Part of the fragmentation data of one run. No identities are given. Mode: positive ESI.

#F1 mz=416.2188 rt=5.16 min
# big peaks
119.084
# mid-size peaks
336.119	147.061	135.081
# small peaks
386.007	384.237	339.092	291.141	281.138	279.961	269.940	235.056	212.918	185.087	174.875	135.040	133.067	121.090	120.087	107.083	102.121	83.047

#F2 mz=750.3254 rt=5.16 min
# big peaks
437.197	336.121
# mid-size peaks
438.197	337.132
# small peaks
717.805	685.975	662.963	620.610	610.162	602.019	532.995	517.385	499.168	421.103	338.128	336.925	331.684	268.095	174.969	165.085	136.915	96.921

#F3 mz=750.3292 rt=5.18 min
# big peaks
437.197	336.120
# mid-size peaks
438.208	337.119
# small peaks
729.051	715.093	711.045	610.657	589.092	567.999	563.151	517.862	475.916	453.092	338.140	336.168	336.078	336.052	332.947	223.132	163.009	99.988

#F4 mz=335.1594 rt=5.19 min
# big peaks
335.160
# small peaks
314.004	309.095	291.100	264.854	259.011	244.884	237.075	227.190	214.913	195.018	191.178	141.069	136.005	124.089	123.117

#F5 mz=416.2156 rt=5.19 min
# big peaks
119.086
# mid-size peaks
370.167	353.125	281.141	249.037	196.902	163.026	135.077	133.066
# small peaks
393.189	317.168	290.159	223.049	201.032

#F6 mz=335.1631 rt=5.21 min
# big peaks
335.161	279.229	227.201
# mid-size peaks
315.939	312.821	308.083	306.929	303.159	280.864	277.061	204.890	203.990	173.149	83.085

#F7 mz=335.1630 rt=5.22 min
# big peaks
335.162
# mid-size peaks
333.154	295.132	250.878	227.200	214.869	189.074	179.026	93.072

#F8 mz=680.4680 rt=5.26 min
# big peaks
680.465
# mid-size peaks
677.505	677.385	662.755	511.235	368.954	355.170	221.043	158.914	151.982
# small peaks
642.009	636.013	622.030	571.130	512.877	449.168	130.984

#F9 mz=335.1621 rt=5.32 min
# big peaks
335.163
# small peaks
333.131	319.105	315.178	308.093	292.922	288.130	284.869	279.233	256.901	251.133	217.047	207.111	189.204	177.133	165.135

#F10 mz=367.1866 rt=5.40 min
# big peaks
367.189
# mid-size peaks
355.939	344.988	288.106	281.018	199.168	179.044
# small peaks
306.900	290.974	262.976	261.190	229.044	143.086

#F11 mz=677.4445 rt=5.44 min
# big peaks
677.444
# mid-size peaks
674.522	639.095	631.081	549.144	507.238	424.970	398.183	368.263	362.927	306.968	274.899	254.940	175.136	154.988	153.102	100.955
# small peaks
611.011	489.249	407.172	171.075	115.073

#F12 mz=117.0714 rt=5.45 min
# big peaks
117.069	93.039

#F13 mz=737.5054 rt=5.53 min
# big peaks
737.502
# small peaks
734.549	712.023	699.307	690.830	690.004	680.729	671.147	546.880	528.194	521.321	470.033	469.964	461.698	428.726	414.250	408.295	367.239	350.322	350.269	348.161	184.077

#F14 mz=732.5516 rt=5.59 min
# big peaks
732.552
# mid-size peaks
716.518	715.507	672.000	291.222	175.134	117.090
# small peaks
720.401	628.892	465.339	428.933	380.182	368.867	367.266	365.154	349.256	274.151	251.183	233.168	231.158	135.086	99.083

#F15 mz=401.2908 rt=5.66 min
# big peaks
401.288
# mid-size peaks
376.997	344.091	275.977	257.105	115.960	95.084
# small peaks
399.279	399.209	395.021	367.253	365.255	355.983	347.262	342.881	331.270	304.077	291.184	280.938	235.024	228.912	116.960

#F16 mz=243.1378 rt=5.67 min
# big peaks
243.134
# mid-size peaks
217.104	214.038	118.078

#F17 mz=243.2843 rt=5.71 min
# big peaks
243.288
# mid-size peaks
241.301	162.972	149.130

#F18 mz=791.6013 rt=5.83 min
# big peaks
791.591
# mid-size peaks
773.512	753.095	748.960	746.838	729.081	654.033	640.086	425.308	395.116	369.242	338.859	310.913	283.996	266.848	175.129	117.088

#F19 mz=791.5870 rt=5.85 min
# big peaks
791.595	774.571	773.567	226.900	193.122	117.094	115.038
# mid-size peaks
743.635	586.580	574.786	532.863	505.927	452.940	409.069	365.925	291.224	233.176	175.123

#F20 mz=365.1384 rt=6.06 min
# big peaks
365.139
# mid-size peaks
363.180	357.665	341.079	309.207	271.024	166.125	148.028	101.001
# small peaks
349.084	322.975	299.272	298.866	173.006

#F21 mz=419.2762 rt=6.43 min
# big peaks
419.275
# mid-size peaks
149.138
# small peaks
417.261	416.332	400.986	344.371	344.099	334.168	331.299	324.989	317.072	311.295	296.847	291.112	291.057	261.830	251.082	211.170	194.983	186.946	145.100	128.148

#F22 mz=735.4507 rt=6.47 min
# big peaks
735.453
# mid-size peaks
732.574	709.982	690.395	629.024	177.113	145.086	131.105
# small peaks
731.496	717.431	715.030	691.161	690.453	672.332	641.770	582.244	547.335	435.069	391.161	349.254	333.182	242.286

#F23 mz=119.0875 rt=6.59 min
# big peaks
119.086	96.999

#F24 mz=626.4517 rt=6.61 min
# big peaks
623.032
# mid-size peaks
624.038	541.006
# small peaks
626.452	622.928	622.033	559.014	475.995	456.985	394.975	331.952	290.935	287.952	275.937	267.937	247.932	246.922	245.942	243.939	229.926	228.911	227.926

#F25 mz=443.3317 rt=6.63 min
# big peaks
443.334
# mid-size peaks
441.329
# small peaks
441.160	441.068	427.352	402.952	385.271	375.266	366.981	357.179	241.200	206.146

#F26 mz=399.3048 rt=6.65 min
# big peaks
399.304
# mid-size peaks
381.303	380.352	377.006	296.301
# small peaks
397.261	395.875	337.086	326.850	289.728	265.945

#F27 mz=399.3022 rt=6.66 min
# big peaks
399.308
# mid-size peaks
361.839	358.982	357.006	229.125	187.061
# small peaks
397.296	376.853	355.843	352.811	351.694	351.012	337.987	317.917	295.087	203.146	170.956	151.020

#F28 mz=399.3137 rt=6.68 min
# big peaks
399.311
# mid-size peaks
397.330	356.997	336.992	308.298	157.119
# small peaks
397.220	395.732	358.221	338.981	334.998	273.109	248.968	242.284	233.148	222.906	133.968	118.085

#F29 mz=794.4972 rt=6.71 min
# big peaks
794.496	747.501	367.054
# mid-size peaks
791.329	790.543	752.289	748.992	748.490	716.834	654.011	634.928	580.888	519.252	494.291	481.151	458.925	371.935	356.769	291.235	272.971	235.043

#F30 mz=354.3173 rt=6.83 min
# big peaks
331.300
# mid-size peaks
349.311	332.304	330.775	313.292	311.279	299.243	295.288	235.095	167.113	155.183	131.090	129.072	128.983	127.094	117.068	107.967	99.062	95.007	93.038	77.000	75.024

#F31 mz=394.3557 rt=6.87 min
# big peaks
377.323	195.123
# mid-size peaks
388.337	378.332	223.034	206.961	196.117	156.144	151.095	141.166	133.089	97.069	89.063
# small peaks
354.984	316.821	315.301	227.893	183.214	80.948

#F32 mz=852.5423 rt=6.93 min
# big peaks
852.545	805.522
# mid-size peaks
850.065	848.598	821.549	808.541	805.308	754.677	689.452	622.597	615.656	593.140	573.351	472.808	378.056	355.240	288.036	268.079	221.001	147.047	135.005	88.044

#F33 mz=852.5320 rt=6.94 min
# big peaks
852.531
# mid-size peaks
850.582	849.566	849.517	848.606	844.609	836.111	833.039	805.533	764.288	755.029	664.496	632.930	579.366	521.299	485.163	452.741	252.849	196.926	184.988	137.920	87.042

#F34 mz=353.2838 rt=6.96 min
# big peaks
331.304	79.023
# mid-size peaks
353.281	335.303	332.306	317.327	314.299	313.296	310.340	289.938	272.882	209.118	179.088	152.068	149.095	136.089	131.089	117.067	107.053	93.036	90.058	77.003

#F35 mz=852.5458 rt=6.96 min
# big peaks
848.653	848.560	827.148	820.240	808.996	805.528	749.501	729.059	712.830	692.440	612.575	492.959	490.850	471.803	355.244	322.917	121.098	88.045	87.042

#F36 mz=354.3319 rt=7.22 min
# big peaks
331.303
# mid-size peaks
352.227	320.147	313.288	235.114	193.162	137.139	132.094	99.062	90.976	78.009	77.006	75.030
# small peaks
354.328	338.346	311.276	296.274	275.277	230.127	131.084	129.074	89.040

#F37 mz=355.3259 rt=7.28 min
# big peaks
331.304
# mid-size peaks
353.261	332.316	314.310	313.293	313.253	310.305	281.771	201.164	135.120	111.061	95.014	79.021	77.002	75.026
# small peaks
338.329	295.218	159.115	144.094	135.080	107.051	97.015

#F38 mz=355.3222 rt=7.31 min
# big peaks
355.318	331.302
# mid-size peaks
353.232	332.306	325.139	314.292	313.294	189.167	163.114	161.100	132.990	131.088	127.091	123.080	117.072	114.080	101.040	99.119	97.046	89.043	77.003	75.025

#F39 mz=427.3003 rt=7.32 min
# big peaks
427.301
# mid-size peaks
302.830	226.910	171.009
# small peaks
408.990	381.987	365.794	337.204	335.231	254.888	229.066	189.122	124.123

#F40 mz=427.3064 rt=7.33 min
# big peaks
427.306
# mid-size peaks
385.189	265.122
# small peaks
425.304	385.738	381.295	375.278	337.222	331.048	257.135	205.101	204.087	190.900	180.916	143.128	82.945

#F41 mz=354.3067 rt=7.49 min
# big peaks
332.305	331.305
# mid-size peaks
350.327	349.307	333.310	313.297	241.154	147.084	111.060	99.057	93.033	83.082
# small peaks
340.837	338.354	335.282	310.339	295.286	227.134	185.070	131.087	95.015

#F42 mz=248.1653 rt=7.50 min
# big peaks
148.088	124.085
# mid-size peaks
203.913	202.867	178.090	124.048
# small peaks
165.116	125.093	119.048

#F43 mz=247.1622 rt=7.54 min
# big peaks
124.086
# mid-size peaks
247.163	206.136	125.093
# small peaks
221.155	148.089	136.115	107.968

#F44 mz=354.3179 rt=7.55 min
# big peaks
354.318	331.300
# mid-size peaks
352.349	349.329	332.303	314.289	313.288	295.277	261.230	259.281	255.210	240.097	219.013	172.090	131.091	123.111	117.071	113.078	111.119	100.068	97.099	95.016

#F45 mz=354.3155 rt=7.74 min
# big peaks
331.303	77.005
# mid-size peaks
354.318	333.304	332.304	314.289	313.292	131.089	117.074	113.079	111.118
# small peaks
352.363	186.091	165.161	147.080	145.071	139.082	135.004	99.053	95.014	93.041	85.046

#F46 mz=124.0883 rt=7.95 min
# big peaks
124.086
# small peaks
84.957	83.061

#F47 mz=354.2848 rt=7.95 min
# big peaks
331.303
# mid-size peaks
349.320	332.310	313.291	218.159	147.082	145.095	129.074	127.094	121.071	117.074	114.875	99.063	97.102
# small peaks
315.304	310.346	309.169	295.284	254.146	159.125	123.065	95.015

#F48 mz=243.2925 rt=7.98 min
# big peaks
85.103
# mid-size peaks
232.074	220.188	219.856	216.944	211.107	181.181	168.057	155.180	145.992

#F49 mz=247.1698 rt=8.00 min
# big peaks
124.085
# mid-size peaks
148.089	125.088
# small peaks
219.123	206.124	189.115	155.109	125.977	117.054	102.977

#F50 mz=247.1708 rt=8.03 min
# big peaks
124.087
# mid-size peaks
247.168	189.111	166.117	148.089	125.086	74.927
# small peaks
212.147	206.149	165.113	149.086	83.087

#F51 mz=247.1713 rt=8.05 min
# big peaks
124.087
# mid-size peaks
224.160	148.087	125.091
# small peaks
212.144	206.116	194.131	188.974

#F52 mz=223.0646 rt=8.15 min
# big peaks
223.062	149.136
# mid-size peaks
211.021	209.015	208.908	208.039	208.020	207.032	205.198	201.980	200.973	191.003	156.986	155.981	138.973	137.959	108.846	107.085

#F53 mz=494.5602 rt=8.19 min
# big peaks
492.311	447.310	242.281	234.972	234.037	233.164	184.069

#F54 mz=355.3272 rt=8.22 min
# big peaks
331.306
# mid-size peaks
353.248	349.303	332.928	331.205	319.264	313.296	295.279	223.079	147.072	131.091	129.079	112.111	99.067	77.009
# small peaks
350.300	333.245	329.280	315.288	289.231	251.275	91.056

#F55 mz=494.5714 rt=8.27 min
# big peaks
477.389	472.896	461.187	285.827	268.820	267.018	255.238	242.282	186.077	142.079	97.100	87.045

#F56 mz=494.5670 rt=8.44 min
# big peaks
494.561
# mid-size peaks
433.211	270.318	258.148
# small peaks
461.238	457.389	447.285	425.969	399.900	391.245	382.074	327.139	181.145	176.152	129.070	121.015	89.060

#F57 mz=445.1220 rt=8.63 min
# big peaks
443.331	429.086	359.027
# mid-size peaks
431.085	400.248	400.165	388.835	361.010	360.038	343.001	326.765	299.156	283.035	268.796	239.094	223.059	214.984	203.178	168.049	167.057	143.063	91.058

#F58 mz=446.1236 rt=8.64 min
# big peaks
443.331	431.082	430.090	429.091	359.029
# mid-size peaks
444.338	444.258	444.093	399.254	389.208	362.014	361.973	360.026	357.065	341.027	266.998	226.042	223.060	218.029	185.940	167.060	149.051

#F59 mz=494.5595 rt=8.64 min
# big peaks
492.538	491.843	491.341	476.742	466.338	405.182	308.296	273.239	265.939	251.052	247.007	203.132	175.147	89.058

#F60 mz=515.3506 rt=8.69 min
# big peaks
515.354
# mid-size peaks
512.248	429.186	303.829	208.917	175.131	168.923	94.041
# small peaks
513.426	513.356	512.498	512.370	299.059	257.261	256.260	221.079	188.902	157.111

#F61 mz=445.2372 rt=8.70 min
# big peaks
445.243
# mid-size peaks
443.337	443.293	400.243	399.249	361.039	360.022
# small peaks
443.406	443.240	442.852	442.296	430.095	399.094	362.970	358.987	353.233	344.003	327.165	165.077

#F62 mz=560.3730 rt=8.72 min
# big peaks
558.531	558.433	557.366	546.543	545.508	539.588	515.313	411.148	350.289	310.307	303.196	297.115	264.853	236.159	233.176	189.131	181.080	140.964	125.133	115.075	113.077	87.046

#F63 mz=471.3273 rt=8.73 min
# big peaks
471.324
# mid-size peaks
356.119	297.094	175.147	137.137
# small peaks
469.215	468.351	436.086	424.736	410.045	373.183	198.917	140.957

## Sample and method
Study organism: Homo sapiens
Acquired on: maXis
Study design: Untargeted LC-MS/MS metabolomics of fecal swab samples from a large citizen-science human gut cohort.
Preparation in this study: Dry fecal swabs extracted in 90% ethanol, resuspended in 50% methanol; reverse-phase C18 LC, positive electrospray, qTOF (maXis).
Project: AmericanGut3K dataset
Tags: Fecal
